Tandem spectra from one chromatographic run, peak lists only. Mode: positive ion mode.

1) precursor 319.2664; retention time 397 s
109.101 : 63
146.090 : 73
205.112 : 63
218.012 : 100
230.185 : 75
287.240 : 83
299.232 : 68
300.175 : 59
300.217 : 93
301.093 : 59

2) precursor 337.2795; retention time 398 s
88.893 : 83
130.996 : 76
135.008 : 66
193.081 : 86
193.125 : 100
286.138 : 78
320.165 : 95
323.797 : 68
327.161 : 75
335.252 : 78

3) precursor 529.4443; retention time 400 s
163.026 : 49
177.111 : 69
188.100 : 56
209.117 : 54
293.219 : 50
403.230 : 100
451.346 : 49
490.186 : 57
490.314 : 49
527.805 : 50

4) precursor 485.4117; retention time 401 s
184.077 : 57
185.137 : 55
209.119 : 53
243.148 : 55
277.095 : 49
291.236 : 52
359.207 : 100
428.317 : 50
449.361 : 50
463.527 : 50

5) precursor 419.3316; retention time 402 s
172.124 : 36
208.118 : 35
230.805 : 38
284.266 : 36
308.322 : 49
325.165 : 46
373.718 : 36
380.248 : 36
380.745 : 43
417.378 : 100

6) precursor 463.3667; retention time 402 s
117.095 : 83
133.088 : 85
166.089 : 100
232.128 : 89
294.872 : 83
371.179 : 82
424.282 : 77
439.747 : 85
457.296 : 94
461.296 : 89

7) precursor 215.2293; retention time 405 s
111.116 : 75
121.102 : 73
137.134 : 71
177.166 : 95
180.180 : 78
195.171 : 82
208.070 : 80
209.093 : 100
211.132 : 75
213.153 : 98

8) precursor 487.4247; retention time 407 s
143.094 : 100
232.102 : 67
233.161 : 80
271.174 : 89
394.921 : 67
419.214 : 67
454.237 : 73
456.280 : 81
459.166 : 84
485.336 : 95

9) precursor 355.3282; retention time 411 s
88.002 : 37
128.962 : 41
188.102 : 35
243.209 : 40
307.690 : 59
322.347 : 39
335.266 : 37
338.341 : 37
340.357 : 100
353.346 : 59

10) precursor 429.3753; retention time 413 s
92.973 : 16
203.039 : 15
245.190 : 17
297.272 : 15
311.294 : 100
312.292 : 25
386.198 : 16
417.101 : 16
423.453 : 16
429.374 : 38

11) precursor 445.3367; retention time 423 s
189.012 : 9
243.147 : 11
255.231 : 14
281.177 : 9
284.202 : 10
315.156 : 9
434.284 : 15
443.260 : 24
443.333 : 100
443.761 : 16

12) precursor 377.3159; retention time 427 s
106.981 : 71
195.121 : 76
199.021 : 73
202.107 : 87
236.139 : 67
278.172 : 92
309.196 : 94
334.181 : 100
343.367 : 70
357.279 : 76

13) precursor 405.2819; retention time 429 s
158.963 : 12
251.116 : 11
303.155 : 13
312.364 : 13
325.169 : 13
325.270 : 100
326.276 : 21
328.292 : 17
360.287 : 10
362.394 : 16

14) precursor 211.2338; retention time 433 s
95.085 : 100
109.103 : 43
111.114 : 36
149.012 : 14
151.144 : 32
193.191 : 23

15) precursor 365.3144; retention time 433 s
96.897 : 71
243.095 : 76
251.074 : 74
285.136 : 100
303.146 : 63
311.805 : 67
319.161 : 64
328.378 : 62
363.216 : 78
363.248 : 73

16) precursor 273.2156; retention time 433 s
117.089 : 23
129.112 : 27
142.162 : 26
146.106 : 28
211.206 : 24
212.207 : 46
229.215 : 25
230.219 : 100
248.227 : 23
262.281 : 25

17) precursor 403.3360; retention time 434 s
184.073 : 63
237.140 : 67
255.230 : 100
256.110 : 52
268.020 : 55
325.264 : 64
364.192 : 57
371.296 : 63
380.317 : 54
380.795 : 78

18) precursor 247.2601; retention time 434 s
97.068 : 38
103.075 : 46
145.119 : 33
155.041 : 36
160.124 : 45
193.111 : 37
207.129 : 41
229.216 : 100
230.211 : 37
239.234 : 41

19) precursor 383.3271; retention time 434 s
187.028 : 100
214.917 : 60
275.163 : 67
287.206 : 58
313.259 : 54
316.146 : 60
342.685 : 55
381.180 : 55
381.289 : 98
383.331 : 84

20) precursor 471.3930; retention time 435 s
133.086 : 48
221.114 : 70
273.182 : 58
327.283 : 54
357.245 : 57
403.285 : 60
454.380 : 60
469.321 : 77
469.410 : 59
469.440 : 100

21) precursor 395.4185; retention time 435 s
105.124 : 51
117.069 : 46
145.104 : 71
159.114 : 48
196.067 : 49
242.075 : 48
363.771 : 46
373.249 : 45
377.324 : 100
393.201 : 70

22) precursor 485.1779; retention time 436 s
118.086 : 84
119.085 : 86
177.113 : 86
181.196 : 90
202.187 : 83
253.233 : 83
283.260 : 83
423.192 : 83
482.334 : 88
483.524 : 100

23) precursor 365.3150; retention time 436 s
149.090 : 78
155.083 : 64
249.073 : 69
251.084 : 81
256.149 : 100
270.116 : 64
323.220 : 81
333.261 : 86
354.220 : 91
363.165 : 71

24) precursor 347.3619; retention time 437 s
111.116 : 34
125.134 : 28
133.086 : 31
151.093 : 100
207.017 : 36
253.255 : 37
275.179 : 34
281.187 : 29
291.227 : 31
313.262 : 36

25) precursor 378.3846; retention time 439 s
105.006 : 43
211.259 : 29
269.171 : 28
283.354 : 28
309.809 : 32
323.188 : 33
356.260 : 100
356.756 : 34
375.243 : 32
376.095 : 30

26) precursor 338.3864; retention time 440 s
123.115 : 45
135.003 : 50
191.183 : 46
191.205 : 52
226.227 : 48
240.227 : 46
296.289 : 51
297.280 : 55
303.128 : 47
321.316 : 100

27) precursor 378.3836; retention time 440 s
102.968 : 69
145.019 : 93
203.153 : 66
235.214 : 100
251.125 : 78
319.222 : 86
325.062 : 71
335.255 : 93
356.250 : 98
376.281 : 72

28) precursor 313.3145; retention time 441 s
110.103 : 76
111.116 : 62
143.113 : 59
177.163 : 66
182.114 : 100
191.177 : 61
227.240 : 92
295.189 : 68
297.283 : 62
311.170 : 83

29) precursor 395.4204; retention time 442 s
144.093 : 72
147.121 : 76
214.996 : 74
224.086 : 85
224.149 : 78
226.081 : 78
244.102 : 100
261.254 : 82
272.154 : 75
341.254 : 74

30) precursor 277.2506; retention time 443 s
109.057 : 70
149.129 : 81
195.144 : 74
211.980 : 81
223.071 : 98
237.119 : 100
237.147 : 70
255.120 : 75
265.077 : 61
267.096 : 79

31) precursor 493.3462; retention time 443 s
133.087 : 8
146.097 : 7
183.114 : 8
256.978 : 7
272.099 : 7
412.975 : 7
413.324 : 100
414.329 : 20
490.311 : 8
493.344 : 12

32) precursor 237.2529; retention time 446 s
89.120 : 33
111.080 : 33
121.100 : 42
129.889 : 32
135.115 : 50
149.128 : 94
191.007 : 34
195.182 : 32
219.208 : 100
220.210 : 32

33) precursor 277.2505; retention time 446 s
107.086 : 64
125.134 : 47
161.131 : 55
167.107 : 47
179.102 : 49
213.961 : 56
219.209 : 48
261.225 : 60
275.110 : 49
275.153 : 100

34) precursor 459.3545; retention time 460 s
119.068 : 44
263.156 : 52
283.261 : 42
284.256 : 53
340.202 : 54
345.284 : 43
457.272 : 83
457.310 : 68
457.352 : 100
457.820 : 58

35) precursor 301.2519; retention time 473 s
95.088 : 19
117.093 : 21
118.092 : 18
160.142 : 21
202.189 : 17
240.247 : 24
250.158 : 18
257.245 : 37
258.254 : 100
259.251 : 24

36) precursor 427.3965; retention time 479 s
172.093 : 47
243.213 : 43
260.242 : 42
303.980 : 43
325.938 : 44
336.178 : 45
352.159 : 45
384.193 : 53
412.371 : 42
425.334 : 100

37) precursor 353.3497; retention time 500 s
113.080 : 95
116.960 : 85
171.027 : 88
193.194 : 100
222.917 : 71
261.267 : 75
296.289 : 69
309.267 : 68
338.341 : 66
344.087 : 81

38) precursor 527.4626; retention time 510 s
232.128 : 11
287.071 : 14
340.034 : 11
517.244 : 12
524.152 : 12
524.360 : 100
524.863 : 46
525.214 : 11
525.361 : 46
525.860 : 12

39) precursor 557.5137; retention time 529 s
163.003 : 24
169.021 : 33
255.108 : 27
270.970 : 23
286.956 : 25
538.653 : 25
553.877 : 40
554.381 : 100
554.873 : 25
555.384 : 67

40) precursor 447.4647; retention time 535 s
117.093 : 32
127.151 : 32
141.162 : 51
195.128 : 24
197.228 : 59
198.230 : 15
255.266 : 100
256.272 : 17
257.278 : 14
313.307 : 77

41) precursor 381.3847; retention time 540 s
134.998 : 100
203.181 : 66
210.110 : 79
226.952 : 81
247.014 : 92
294.940 : 81
296.912 : 72
315.004 : 74
322.691 : 79
374.041 : 72

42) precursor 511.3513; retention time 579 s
119.083 : 5
142.939 : 100
144.933 : 10
268.982 : 5
378.318 : 5
425.176 : 5
469.337 : 5
479.349 : 7
492.461 : 5
509.274 : 6

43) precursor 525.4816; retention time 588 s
158.913 : 77
250.251 : 77
322.045 : 75
384.780 : 89
393.329 : 81
412.344 : 83
415.827 : 85
452.412 : 79
490.318 : 100
505.346 : 85

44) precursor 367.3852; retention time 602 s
145.110 : 70
174.995 : 96
176.116 : 48
243.213 : 59
290.782 : 74
301.777 : 67
345.210 : 70
351.245 : 100
355.754 : 85
359.344 : 48

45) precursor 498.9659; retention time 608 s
226.949 : 100
228.949 : 29
294.932 : 30
294.987 : 31
362.921 : 46
395.057 : 27
405.240 : 25
430.327 : 27
438.256 : 29
497.381 : 28

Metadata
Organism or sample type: Homo sapiens
Acquired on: maXis
Sample: extract: ethanol-water (1:1); material: skin swab; method: electrospray ionization (positive), C18 reverse phase, maXis Impact; clinical group: healthy
Project: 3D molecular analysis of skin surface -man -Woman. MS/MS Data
